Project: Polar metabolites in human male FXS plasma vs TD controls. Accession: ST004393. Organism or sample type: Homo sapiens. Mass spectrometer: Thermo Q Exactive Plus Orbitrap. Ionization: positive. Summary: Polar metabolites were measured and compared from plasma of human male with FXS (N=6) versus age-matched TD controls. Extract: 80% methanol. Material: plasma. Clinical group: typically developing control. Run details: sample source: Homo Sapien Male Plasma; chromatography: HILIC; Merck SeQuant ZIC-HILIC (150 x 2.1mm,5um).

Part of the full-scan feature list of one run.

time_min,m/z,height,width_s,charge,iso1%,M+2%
1.01,82.066,4.3e4,33,-,-,-
1.01,165.077,3.9e4,12,-,-,-
1.01,153.077,3.9e4,9,-,-,-
1.04,207.087,6.3e4,90,-,-,-
1.04,156.138,4.5e4,12,-,-,-
1.06,192.175,1.3e5,49,-,-,-
1.06,129.139,5.5e4,12,-,-,-
1.06,147.092,5.2e4,20,-,-,-
1.06,198.112,5.0e4,12,-,-,-
1.06,164.070,4.8e4,13,-,-,-
1.06,234.185,4.6e4,32,-,-,-
1.06,125.084,4.6e4,23,-,-,-
1.06,365.157,4.3e4,19,-,-,-
1.11,178.116,6.7e4,32,-,-,-
1.11,100.087,4.7e4,12,-,-,-
1.11,147.076,4.1e4,12,-,-,-
1.18,193.154,5.0e4,16,-,-,-
1.21,104.037,5.5e4,14,-,-,-
1.25,213.232,8.1e4,32,-,-,-
1.25,160.076,6.5e4,59,-,-,-
1.25,137.107,6.1e4,32,-,-,-
1.25,227.139,5.3e4,42,-,-,-
1.25,270.109,5.3e4,23,-,-,-
1.25,168.149,4.9e4,19,-,-,-
1.25,178.086,4.9e4,25,-,-,-
1.25,163.050,4.6e4,12,-,-,-
1.25,224.103,4.6e4,65,-,-,-
1.25,551.631,4.5e4,13,-,-,-
1.28,337.296,7.2e4,58,-,-,-
1.28,97.040,6.3e4,56,-,-,-
1.28,215.157,5.0e4,22,-,-,-
1.28,157.045,3.4e4,9,-,-,-
1.30,209.013,5.5e4,17,-,-,-
1.30,164.070,4.3e4,16,-,-,-
1.30,209.148,4.0e4,12,-,-,-
1.33,119.060,5.5e4,52,-,-,-
1.33,200.058,4.9e4,64,-,-,-
1.35,233.092,5.6e4,29,-,-,-
1.35,230.102,5.6e4,35,-,-,-
1.35,541.261,5.1e4,29,-,-,-
1.35,150.074,4.4e4,10,-,-,-
1.35,328.295,4.2e4,13,-,-,-
1.37,116.090,6.5e4,33,-,-,-
1.37,222.148,5.8e4,49,-,-,-
1.37,239.248,5.4e4,36,-,-,-
1.37,235.080,5.2e4,27,-,-,-
1.37,181.133,4.8e4,30,-,-,-
1.37,393.297,4.6e4,36,-,-,-
1.37,245.113,4.4e4,17,-,-,-
1.37,87.044,3.9e4,12,-,-,-
1.40,178.133,9.8e4,19,-,-,-
1.40,284.197,5.4e4,14,-,-,-
1.40,241.118,5.3e4,27,-,-,-
1.40,133.079,4.5e4,84,-,-,-
1.40,228.123,4.5e4,22,-,-,-
1.40,147.080,4.1e4,30,-,-,-
1.42,585.287,5.6e4,12,-,-,-
1.42,453.209,5.1e4,9,-,-,-
1.42,206.067,4.9e4,25,-,-,-
1.42,283.175,4.7e4,29,-,-,-
1.45,127.087,6.5e5,71,1,9,-
1.45,91.055,3.2e5,23,-,-,-
1.45,178.108,5.0e4,14,-,-,-
1.45,129.055,4.6e4,22,-,-,-
1.45,191.092,4.0e4,19,-,-,-
1.47,136.067,7.6e4,48,-,-,-
1.47,344.227,5.4e4,16,-,-,-
1.47,409.183,5.2e4,17,-,-,-
1.47,444.123,3.9e4,12,-,-,-
1.49,177.139,5.4e4,22,-,-,-
1.49,348.070,4.8e4,14,-,-,-
1.49,124.052,4.4e4,9,-,-,-
1.49,128.107,4.2e4,14,-,-,-
1.52,373.086,6.6e4,35,-,-,-
1.52,237.123,6.3e4,13,-,-,-
1.52,113.090,5.2e4,14,-,-,-
1.52,138.091,5.1e4,68,-,-,-
1.52,150.091,4.7e4,20,-,-,-
1.52,174.102,4.5e4,17,-,-,-
1.52,112.112,4.2e4,33,-,-,-
1.54,206.154,3.6e5,51,1,16,-
1.54,118.091,1.0e5,64,-,-,-
1.54,146.117,6.4e4,26,-,-,-
1.54,209.128,6.2e4,20,-,-,-
1.54,193.108,6.1e4,23,-,-,-
1.54,182.165,4.9e4,27,-,-,-
1.54,100.087,4.7e4,23,-,-,-
1.57,130.123,3.2e5,85,-,-,-
1.57,225.131,1.2e5,49,-,-,-
1.57,178.133,1.1e5,12,-,-,-
1.57,365.157,6.6e4,19,-,-,-
1.57,181.108,6.1e4,46,-,-,-
1.57,213.113,5.7e4,14,-,-,-
1.57,198.112,5.5e4,13,-,-,-
1.57,101.060,5.3e4,20,-,-,-
1.57,176.082,5.3e4,29,-,-,-
1.57,154.072,5.1e4,22,-,-,-
1.57,154.050,5.0e4,16,-,-,-
1.57,193.154,4.7e4,17,-,-,-
1.59,204.123,7.3e4,30,-,-,-
1.59,136.056,6.7e4,32,-,-,-
1.59,428.275,4.4e4,17,-,-,-
1.61,178.116,8.1e4,10,-,-,-
1.61,164.067,5.8e4,58,-,-,-
1.61,203.081,5.4e4,36,-,-,-
1.61,165.077,5.1e4,19,-,-,-
1.61,225.087,5.0e4,9,-,-,-
1.61,339.373,4.9e4,43,-,-,-
1.61,201.160,4.8e4,13,-,-,-
1.64,240.109,9.6e4,26,-,-,-
1.64,224.103,4.7e4,10,-,-,-
1.66,199.217,1.4e5,22,-,-,-
1.66,208.023,1.2e5,42,-,-,-
1.66,158.040,6.8e4,71,-,-,-
1.66,150.066,5.2e4,16,-,-,-
1.66,163.133,4.8e4,14,-,-,-
1.66,344.227,4.8e4,6,-,-,-
1.69,235.080,5.9e4,14,-,-,-
1.69,234.185,5.3e4,29,-,-,-
1.71,211.180,1.2e5,40,-,-,-
1.71,182.190,7.8e4,27,-,-,-
1.71,208.133,5.6e4,36,-,-,-
1.71,100.051,4.9e4,12,-,-,-
1.73,192.138,2.1e5,53,-,-,-
1.73,339.311,1.3e5,33,-,-,-
1.76,599.465,1.7e5,6,-,-,-
1.78,617.474,5.7e5,6,-,-,-
1.78,635.464,4.3e5,6,-,-,-
1.78,642.566,4.1e5,9,1,39,-
1.78,520.355,3.1e5,7,-,-,-
1.78,563.428,3.1e5,7,-,-,-
1.78,640.550,2.9e5,7,-,-,-
1.78,282.279,1.6e5,6,-,-,-
1.78,615.459,1.5e5,9,-,-,-
1.81,557.456,4.7e5,10,-,-,-
1.81,245.226,4.3e5,10,-,-,-
1.81,812.543,4.3e5,7,1,46,-
1.81,594.508,4.0e5,7,1,34,-
1.81,592.493,4.0e5,7,-,-,-
1.81,334.295,4.0e5,9,-,-,-
1.81,573.451,3.0e5,10,-,-,-
1.81,887.562,2.9e5,7,-,-,-
1.81,533.456,2.5e5,10,-,-,-
1.81,591.461,2.5e5,10,-,-,-
1.81,596.523,2.4e5,7,-,-,-
1.81,586.504,2.1e5,10,-,-,-
1.81,625.518,2.1e5,6,-,-,-
1.81,601.517,1.7e5,6,-,-,-
1.81,876.558,1.7e5,6,-,-,-
1.81,391.356,1.7e5,13,-,-,-
1.81,423.383,1.6e5,10,-,-,-
1.81,261.221,1.5e5,10,-,-,-
1.81,568.493,1.4e5,7,-,-,-
1.81,608.488,1.4e5,7,-,-,-
1.81,97.101,1.4e5,7,-,-,-
1.81,337.273,1.2e5,7,-,-,-
1.83,87.175,6.2e5,4,-,-,-
1.83,593.477,6.1e5,10,1,54,-
1.83,277.216,6.0e5,17,1,22,-
1.83,405.372,5.0e5,10,-,-,-
1.83,87.398,4.6e5,25,-,-,-
1.83,610.503,4.3e5,10,1,50,-
1.83,429.372,4.3e5,7,-,-,-
1.83,253.252,4.2e5,9,-,-,-
1.83,118.065,4.1e5,20,-,-,-
1.83,109.101,3.7e5,23,-,-,-
1.83,435.346,3.4e5,10,-,-,-
1.83,558.474,3.4e5,10,-,-,-
1.83,750.542,3.2e5,8,-,-,-
1.83,680.480,3.1e5,10,-,-,-
1.83,796.524,3.1e5,7,-,-,-
1.83,189.164,3.0e5,10,-,-,-
1.83,87.286,2.9e5,17,-,-,-
1.83,181.158,2.9e5,13,-,-,-
1.83,551.466,2.9e5,9,1,41,-
1.83,81.070,2.7e5,20,-,-,-
1.83,575.501,2.5e5,7,-,-,-
1.83,603.534,2.5e5,7,1,52,-
1.83,766.537,2.4e5,8,-,-,-
1.83,549.451,2.3e5,10,-,-,-
1.83,752.557,2.3e5,10,-,-,-
1.83,584.488,2.3e5,13,-,-,-
1.83,87.510,2.3e5,17,-,-,-
1.83,199.169,2.2e5,13,-,-,-
1.83,477.393,2.2e5,8,-,-,-
1.83,293.211,2.1e5,17,-,-,-
1.83,407.388,2.0e5,10,-,-,-
1.83,568.426,1.9e5,7,-,-,-
1.83,161.132,1.9e5,16,-,-,-
1.83,540.462,1.7e5,8,-,-,-
1.83,764.522,1.7e5,13,-,-,-
1.83,107.086,1.6e5,17,-,-,-
1.83,425.398,1.5e5,8,-,-,-
1.83,421.367,1.5e5,10,-,-,-
1.83,748.526,1.5e5,6,-,-,-
1.83,149.132,1.3e5,17,-,-,-
1.83,419.351,1.3e5,6,-,-,-
1.83,716.523,1.1e5,8,-,-,-
1.83,530.442,1.1e5,8,-,-,-
1.83,83.086,1.1e5,9,-,-,-
1.83,93.070,1.0e5,17,-,-,-
1.85,133.101,6.5e5,16,-,-,-
1.85,207.174,5.6e5,10,-,-,-
1.85,84.508,5.4e5,8,-,-,-
1.85,495.404,5.2e5,11,1,41,-
1.85,223.169,5.1e5,17,-,-,-
1.85,295.226,4.7e5,18,-,-,-
1.85,95.086,4.7e5,16,-,-,-
1.85,315.253,3.6e5,10,-,-,-
1.85,724.528,3.1e5,8,-,-,-
1.85,225.185,3.0e5,13,-,-,-
1.85,567.461,2.8e5,7,-,-,-
1.85,505.425,2.7e5,8,-,-,-
1.85,189.112,2.7e5,16,-,-,-
1.85,179.143,2.7e5,16,-,-,-
1.85,740.521,2.6e5,7,1,51,-
1.85,149.096,2.5e5,17,-,-,-
1.85,742.537,2.4e5,18,1,43,-
1.85,163.148,2.2e5,17,-,-,-
1.85,135.117,2.1e5,21,-,-,-
1.85,484.399,2.0e5,14,-,-,-
1.85,403.356,1.9e5,16,-,-,-
1.85,536.430,1.9e5,8,-,-,-
1.85,175.148,1.6e5,16,-,-,-
1.85,165.091,1.6e5,17,-,-,-
1.85,547.435,1.5e5,7,-,-,-
1.85,497.419,1.5e5,7,-,-,-
1.85,298.274,1.3e5,8,-,-,-
1.85,151.112,1.2e5,20,-,-,-
1.85,431.351,1.2e5,7,-,-,-
1.85,153.127,1.1e5,11,-,-,-
1.85,339.289,1.0e5,7,-,-,-
1.85,589.445,9.6e4,7,-,-,-
1.88,89.618,6.3e5,11,-,-,-
1.88,90.066,6.1e5,16,-,-,-
1.88,523.436,5.9e5,11,1,47,-
1.88,519.404,5.4e5,14,1,30,-
1.88,337.200,5.4e5,11,-,-,-
1.88,89.842,5.3e5,14,-,-,-
1.88,798.597,5.0e5,17,-,-,-
1.88,830.568,4.4e5,13,1,58,-
1.88,493.389,3.5e5,10,-,-,-
1.88,503.409,3.3e5,10,-,-,-
1.88,89.730,3.1e5,10,-,-,-
1.88,90.178,3.1e5,16,-,-,-
1.88,820.620,2.9e5,16,1,71,-
1.88,89.954,2.6e5,6,-,-,-
1.88,792.552,2.3e5,11,1,63,-
1.88,818.603,2.3e5,16,-,-,-
1.88,820.583,2.2e5,11,1,77,-
1.88,556.457,2.0e5,11,-,-,-
1.88,790.570,1.9e5,11,-,-,-
1.88,451.377,1.9e5,13,-,-,-
1.88,433.367,1.8e5,14,-,-,-
1.88,538.446,1.7e5,16,-,-,-
1.88,453.357,1.6e5,7,-,-,-
1.88,510.415,1.6e5,11,-,-,-
1.88,89.617,1.5e5,11,-,-,-
1.88,455.372,1.5e5,8,-,-,-
1.88,171.138,1.4e5,20,-,-,-
1.88,193.159,1.4e5,16,-,-,-
1.88,147.117,1.2e5,14,-,-,-
1.88,92.733,1.2e5,7,-,-,-
1.90,804.551,6.0e5,16,1,56,-
1.90,758.511,5.9e5,16,-,-,-
1.90,467.372,5.2e5,14,1,39,-
1.90,539.430,5.1e5,13,1,39,-
1.90,541.446,3.7e5,11,1,30,-
1.90,299.138,3.6e5,10,-,-,-
1.90,797.622,3.6e5,16,-,-,-
1.90,353.195,3.5e5,16,-,-,-
1.90,189.640,3.2e5,17,-,-,-
1.90,449.362,2.9e5,16,-,-,-
1.90,537.414,2.6e5,13,-,-,-
1.90,84.061,2.6e5,14,-,-,-
1.90,778.536,2.5e5,17,-,-,-
1.90,526.410,2.4e5,14,-,-,-
1.90,226.180,2.1e5,11,-,-,-
1.90,171.101,1.9e5,17,-,-,-
1.90,517.388,1.8e5,17,-,-,-
1.90,501.284,1.3e5,10,-,-,-
1.90,195.640,1.2e5,8,-,-,-
1.90,84.732,1.1e5,14,-,-,-
1.90,84.172,1.1e5,13,-,-,-
1.90,87.622,1.0e5,17,-,-,-
1.90,85.842,1.0e5,14,-,-,-
1.92,465.357,5.0e5,14,1,27,-
1.92,221.153,3.7e5,16,-,-,-
1.92,535.398,2.9e5,14,-,-,-
1.92,399.250,2.6e5,13,-,-,-
1.92,704.521,2.2e5,14,-,-,-
1.92,512.431,2.2e5,11,-,-,-
1.92,501.394,2.1e5,14,-,-,-
1.92,720.552,2.1e5,17,-,-,-
1.92,439.341,2.0e5,11,-,-,-
1.92,822.597,1.9e5,7,-,-,-
1.92,90.290,1.9e5,8,-,-,-
1.92,498.378,1.6e5,6,-,-,-
1.92,584.262,1.6e5,13,-,-,-
1.92,205.086,1.6e5,11,-,-,-
1.92,421.330,1.5e5,6,-,-,-
1.92,518.311,1.4e5,11,-,-,-
1.92,441.357,1.4e5,13,-,-,-
1.92,189.891,1.3e5,14,-,-,-
1.92,125.096,1.3e5,14,-,-,-
1.92,514.446,1.3e5,14,-,-,-
1.92,445.331,1.2e5,11,-,-,-
1.92,728.523,1.2e5,7,-,-,-
1.92,511.398,1.2e5,8,-,-,-
1.92,776.577,1.2e5,11,-,-,-
1.92,205.158,1.2e5,13,-,-,-
1.95,744.588,6.5e5,17,1,50,-
1.95,770.566,5.4e5,16,1,52,-
1.95,838.628,5.0e5,20,1,39,-
1.95,293.190,3.3e5,13,-,-,-
1.95,794.567,2.7e5,11,1,57,-
1.95,482.384,2.2e5,13,-,-,-
1.95,782.628,2.2e5,10,-,-,-
1.95,499.268,2.1e5,13,-,-,-
1.95,678.505,2.0e5,13,-,-,-
1.95,209.153,1.7e5,18,-,-,-
1.95,81.394,1.4e5,14,-,-,-
1.95,153.091,1.4e5,17,-,-,-
1.95,351.179,1.3e5,7,-,-,-
1.97,87.511,6.4e5,18,-,-,-
1.97,415.211,5.1e5,13,-,-,-
1.97,313.143,5.0e5,10,-,-,-
1.97,84.620,4.2e5,20,-,-,-
1.97,447.346,3.3e5,16,-,-,-
1.97,269.226,2.9e5,16,-,-,-
1.97,463.341,2.8e5,11,-,-,-
1.97,421.316,2.7e5,6,-,-,-
1.97,336.228,2.6e5,10,-,-,-
1.97,491.372,2.6e5,13,-,-,-
1.97,123.117,2.6e5,18,-,-,-
1.97,119.086,2.2e5,26,-,-,-
1.97,300.198,2.1e5,7,-,-,-
1.97,517.279,1.6e5,13,-,-,-
1.97,747.607,1.4e5,13,-,-,-
1.97,272.221,1.3e5,11,-,-,-
1.97,718.572,1.1e5,11,-,-,-
1.97,819.607,1.1e5,10,-,-,-
1.97,718.537,1.0e5,11,-,-,-
1.99,246.152,4.4e5,10,-,-,-
1.99,267.122,4.4e5,8,-,-,-
1.99,243.183,4.1e5,10,-,-,-
1.99,159.065,3.5e5,7,-,-,-
1.99,329.232,2.4e5,10,-,-,-
1.99,354.100,2.2e5,8,-,-,-
1.99,771.607,2.1e5,23,-,-,-
1.99,239.164,2.0e5,11,-,-,-
1.99,267.195,1.8e5,14,-,-,-
1.99,516.295,1.6e5,10,-,-,-
1.99,113.060,1.5e5,11,-,-,-
1.99,97.076,1.4e5,11,-,-,-
1.99,485.383,1.3e5,8,-,-,-
1.99,137.096,1.3e5,18,-,-,-
1.99,437.325,1.2e5,7,-,-,-
2.02,258.115,5.1e5,9,-,-,-
2.02,735.572,4.4e5,18,1,27,-
2.02,249.184,4.4e5,10,-,-,-
2.02,121.065,3.9e5,13,-,-,-
2.02,316.211,2.9e5,10,-,-,-
2.02,228.195,2.9e5,17,-,-,-
2.02,401.159,2.1e5,10,-,-,-
2.02,232.136,1.9e5,8,-,-,-
2.02,228.232,1.8e5,47,-,-,-
2.02,111.081,1.8e5,17,-,-,-
2.02,283.117,1.4e5,9,-,-,-
2.02,119.049,1.3e5,10,-,-,-
2.02,209.059,1.3e5,6,-,-,-
2.04,315.133,5.6e5,9,-,-,-
2.04,746.603,3.8e5,23,-,-,-
2.04,121.101,2.1e5,20,-,-,-
2.04,97.065,2.0e5,20,-,-,-
2.04,112.087,1.8e5,11,-,-,-
2.04,727.574,1.8e5,7,-,-,-
2.04,403.175,1.5e5,14,-,-,-
2.04,172.169,1.5e5,9,-,-,-
2.04,237.148,1.3e5,11,-,-,-
2.04,279.159,1.3e5,9,-,-,-
2.04,442.160,1.2e5,7,-,-,-
2.04,369.169,1.2e5,6,-,-,-
2.04,195.138,1.1e5,7,-,-,-
2.04,241.154,9.9e4,6,-,-,-
2.04,271.241,9.3e4,11,-,-,-
2.07,673.527,4.6e5,10,-,-,-
2.07,123.080,4.0e5,21,-,-,-
2.07,183.078,3.7e5,7,-,-,-
2.07,218.121,2.4e5,9,-,-,-
2.07,201.054,2.1e5,21,-,-,-
2.07,288.159,2.0e5,7,-,-,-
2.07,512.467,1.8e5,6,-,-,-
2.07,608.464,1.4e5,7,-,-,-
2.07,416.214,1.3e5,10,-,-,-
2.07,665.245,1.3e5,13,-,-,-
2.07,125.107,9.6e4,11,-,-,-
2.07,101.060,8.9e4,7,-,-,-
2.09,428.373,5.2e5,10,-,-,-
2.09,552.401,5.0e5,13,1,41,-
